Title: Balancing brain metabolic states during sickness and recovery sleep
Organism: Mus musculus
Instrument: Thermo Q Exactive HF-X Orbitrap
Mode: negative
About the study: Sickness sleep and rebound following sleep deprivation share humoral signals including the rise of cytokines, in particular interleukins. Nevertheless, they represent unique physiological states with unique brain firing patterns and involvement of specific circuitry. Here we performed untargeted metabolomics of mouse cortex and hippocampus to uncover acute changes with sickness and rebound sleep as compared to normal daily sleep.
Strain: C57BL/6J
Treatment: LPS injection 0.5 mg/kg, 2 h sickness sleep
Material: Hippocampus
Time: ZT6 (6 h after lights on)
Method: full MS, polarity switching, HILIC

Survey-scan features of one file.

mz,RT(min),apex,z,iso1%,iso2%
112.9855,21.31,9.3e5,-,-,-
106.0409,21.35,1.9e6,-,-,-
101.0607,21.37,4.4e6,-,-,-
87.0450,21.37,3.7e6,-,-,-
138.0195,21.37,3.5e6,-,-,-
116.9284,21.37,2.0e6,-,-,-
128.0352,21.41,4.0e6,-,-,-
101.0243,21.41,5.7e5,-,-,-
78.9590,21.41,4.2e5,-,-,-
76.9700,21.41,3.8e5,-,-,-
255.2328,21.42,3.1e6,-,-,-
109.0406,21.42,1.6e6,-,-,-
107.0362,21.42,1.0e6,-,-,-
91.0300,21.42,8.4e5,-,-,-
132.0566,21.42,8.3e5,-,-,-
163.0624,21.42,5.6e5,-,-,-
120.0566,21.42,4.9e5,-,-,-
110.0358,21.42,4.7e5,-,-,-
136.0515,21.42,4.5e5,-,-,-
145.0519,21.42,4.5e5,-,-,-
148.0515,21.42,4.3e5,-,-,-
133.0518,21.42,4.1e5,-,-,-
121.0518,21.42,3.8e5,-,-,-
116.0796,21.42,3.8e5,-,-,-
130.0409,21.42,3.6e5,-,-,-
124.0515,21.42,3.5e5,-,-,-
107.0443,21.42,3.4e5,1,12,-
150.0671,21.42,3.4e5,-,-,-
134.0359,21.42,3.3e5,-,-,-
105.0457,21.42,3.2e5,-,-,-
118.0409,21.42,2.8e5,-,-,-
122.0327,21.44,4.3e5,-,-,-
112.9858,21.46,8.2e5,-,-,-
95.9801,21.48,3.9e5,-,-,-
121.0294,21.50,4.4e6,-,-,-
87.0451,21.50,3.7e6,-,-,-
106.0410,21.52,2.7e6,-,-,-
166.9936,21.52,1.3e6,-,-,-
151.0400,21.52,6.3e5,-,-,-
165.0191,21.52,4.0e5,-,-,-
128.0353,21.54,3.7e6,-,-,-
138.0196,21.54,3.5e6,-,-,-
129.0920,21.54,2.7e6,-,-,-
115.0399,21.54,9.4e5,-,-,-
87.0451,21.56,3.6e6,-,-,-
83.0251,21.60,7.8e5,-,-,-
93.0345,21.62,4.2e6,-,-,-
138.0195,21.62,3.7e6,-,-,-
93.0013,21.62,8.7e5,-,-,-
112.9856,21.62,8.0e5,-,-,-
151.0399,21.62,6.6e5,-,-,-
101.0607,21.64,4.5e6,-,-,-
255.2329,21.64,3.1e6,-,-,-
73.0294,21.64,2.6e6,-,-,-
96.9696,21.65,2.0e6,-,-,-
107.0362,21.67,1.3e6,-,-,-
132.0566,21.67,5.9e5,-,-,-
121.0518,21.67,5.6e5,-,-,-
163.0622,21.67,5.4e5,-,-,-
136.0515,21.67,4.9e5,-,-,-
122.0358,21.67,3.8e5,-,-,-
82.0410,21.67,3.7e5,-,-,-
148.0515,21.67,3.6e5,-,-,-
145.0519,21.67,3.5e5,-,-,-
134.0359,21.67,3.3e5,-,-,-
133.0519,21.67,3.0e5,-,-,-
93.0345,21.69,4.1e6,-,-,-
93.0345,21.75,4.2e6,-,-,-
154.0872,21.75,5.0e5,-,-,-
76.9700,21.75,3.7e5,-,-,-
121.0293,21.77,4.3e6,-,-,-
85.0294,21.81,7.5e5,-,-,-
87.0451,21.83,3.7e6,-,-,-
112.9855,21.83,9.0e5,-,-,-
101.0243,21.83,6.1e5,-,-,-
87.0451,21.86,3.7e6,-,-,-
237.1243,21.86,2.2e6,-,-,-
85.0294,21.88,7.6e5,-,-,-
75.0087,21.88,3.6e5,-,-,-
84.0090,21.90,1.1e6,-,-,-
83.0250,21.90,8.2e5,-,-,-
87.0450,21.92,3.6e6,-,-,-
121.0294,21.94,4.6e6,-,-,-
101.0607,21.94,4.2e6,-,-,-
166.9935,21.94,1.3e6,-,-,-
138.0195,22.00,3.6e6,-,-,-
96.9695,22.00,1.9e6,-,-,-
84.0090,22.00,1.1e6,-,-,-
107.0362,22.02,9.6e5,-,-,-
132.0566,22.02,5.7e5,-,-,-
148.0515,22.02,3.4e5,-,-,-
121.0518,22.02,3.3e5,-,-,-
106.0410,22.07,4.5e6,1,4,-
85.0294,22.07,7.8e5,-,-,-
163.0624,22.07,3.7e5,-,-,-
82.0410,22.07,3.2e5,-,-,-
120.0566,22.07,3.1e5,-,-,-
101.0607,22.09,4.5e6,-,-,-
121.0294,22.09,4.5e6,-,-,-
93.0345,22.09,4.3e6,-,-,-
87.0451,22.09,3.7e6,-,-,-
143.1076,22.09,3.6e6,-,-,-
199.1702,22.09,1.1e6,-,-,-
121.0294,22.15,4.3e6,-,-,-
174.0407,22.15,3.1e6,-,-,-
73.0295,22.15,2.6e6,-,-,-
166.9936,22.15,1.3e6,-,-,-
85.0295,22.15,7.8e5,-,-,-
126.0308,22.15,7.4e5,-,-,-
138.0196,22.17,3.5e6,-,-,-
128.0352,22.17,3.4e6,-,-,-
112.0515,22.17,1.2e6,-,-,-
151.0399,22.17,6.9e5,-,-,-
101.0607,22.25,4.3e6,-,-,-
93.0345,22.25,4.2e6,-,-,-
107.0362,22.30,5.1e5,-,-,-
132.0566,22.30,3.9e5,-,-,-
136.0515,22.30,2.9e5,-,-,-
87.0451,22.32,3.6e6,-,-,-
121.0295,22.34,4.4e6,-,-,-
73.0295,22.34,2.5e6,-,-,-
129.0920,22.36,2.6e6,-,-,-
151.0399,22.40,6.3e5,-,-,-
101.0607,22.42,4.3e6,-,-,-
138.0196,22.46,3.7e6,-,-,-
112.9855,22.46,8.6e5,-,-,-
128.0352,22.48,3.4e6,-,-,-
166.0542,22.51,4.4e6,-,-,-
73.0295,22.57,2.5e6,-,-,-
93.0345,22.63,4.4e6,-,-,-
174.0406,22.63,2.9e6,-,-,-
171.1389,22.63,1.8e6,-,-,-
166.9936,22.63,1.2e6,-,-,-
84.0090,22.63,1.2e6,-,-,-
101.0607,22.65,4.6e6,-,-,-
143.1076,22.65,3.5e6,-,-,-
129.0920,22.65,2.7e6,-,-,-
85.0294,22.65,7.8e5,-,-,-
121.0294,22.70,4.5e6,-,-,-
107.0362,22.70,5.2e5,-,-,-
93.0013,22.76,9.1e5,-,-,-
121.0294,22.80,4.3e6,-,-,-
93.0345,22.82,4.2e6,-,-,-
87.0451,22.82,3.6e6,-,-,-
106.0409,22.82,2.7e6,-,-,-
91.0300,22.82,3.1e5,-,-,-
138.0195,22.84,3.7e6,-,-,-
121.0293,22.86,4.2e6,-,-,-
112.0515,22.86,1.1e6,-,-,-
96.9695,22.88,1.9e6,-,-,-
75.0087,22.91,3.8e5,-,-,-
128.0352,22.93,3.1e6,-,-,-
129.0919,22.93,2.6e6,-,-,-
78.9590,22.95,4.0e5,-,-,-
171.1389,22.99,1.7e6,-,-,-
112.0515,22.99,1.1e6,-,-,-
121.0293,23.01,4.3e6,-,-,-
166.9935,23.03,1.2e6,-,-,-
85.0294,23.03,7.9e5,-,-,-
107.0362,23.03,5.2e5,-,-,-
121.0294,23.05,4.1e6,-,-,-
93.0345,23.16,4.0e6,-,-,-
109.0406,23.16,6.0e5,-,-,-
107.0362,23.20,5.1e5,-,-,-
73.0294,23.24,2.7e6,-,-,-
101.0607,23.26,4.6e6,-,-,-
166.9936,23.26,1.2e6,-,-,-
128.0352,23.28,3.3e6,-,-,-
174.0406,23.28,2.8e6,-,-,-
166.9935,23.32,1.1e6,-,-,-
85.0294,23.33,7.4e5,1,6,-
121.0294,23.35,4.3e6,-,-,-
106.0409,23.35,4.0e6,1,6,-
112.0515,23.35,1.1e6,-,-,-
109.0406,23.35,9.2e5,-,-,-
83.0250,23.35,6.5e5,-,-,-
107.0362,23.35,5.7e5,-,-,-
91.0300,23.35,5.1e5,-,-,-
132.0565,23.35,4.0e5,-,-,-
82.0410,23.35,3.6e5,-,-,-
136.0514,23.35,3.1e5,-,-,-
138.0195,23.41,3.8e6,-,-,-
93.0345,23.47,4.2e6,-,-,-
166.9935,23.47,1.1e6,-,-,-
93.0344,23.51,3.7e6,-,-,-
96.9695,23.53,2.0e6,-,-,-
255.2328,23.54,3.1e6,-,-,-
73.0294,23.54,2.7e6,-,-,-
129.0919,23.54,2.7e6,-,-,-
89.0243,23.54,1.5e6,-,-,-
101.0243,23.54,6.5e5,-,-,-
126.0307,23.54,6.1e5,-,-,-
121.0294,23.56,4.3e6,-,-,-
93.0345,23.56,4.0e6,-,-,-
87.0451,23.56,3.9e6,-,-,-
115.0399,23.56,9.4e5,-,-,-
93.0012,23.56,8.2e5,-,-,-
174.0406,23.60,2.7e6,-,-,-
112.0515,23.66,1.0e6,-,-,-
121.0294,23.68,4.1e6,-,-,-
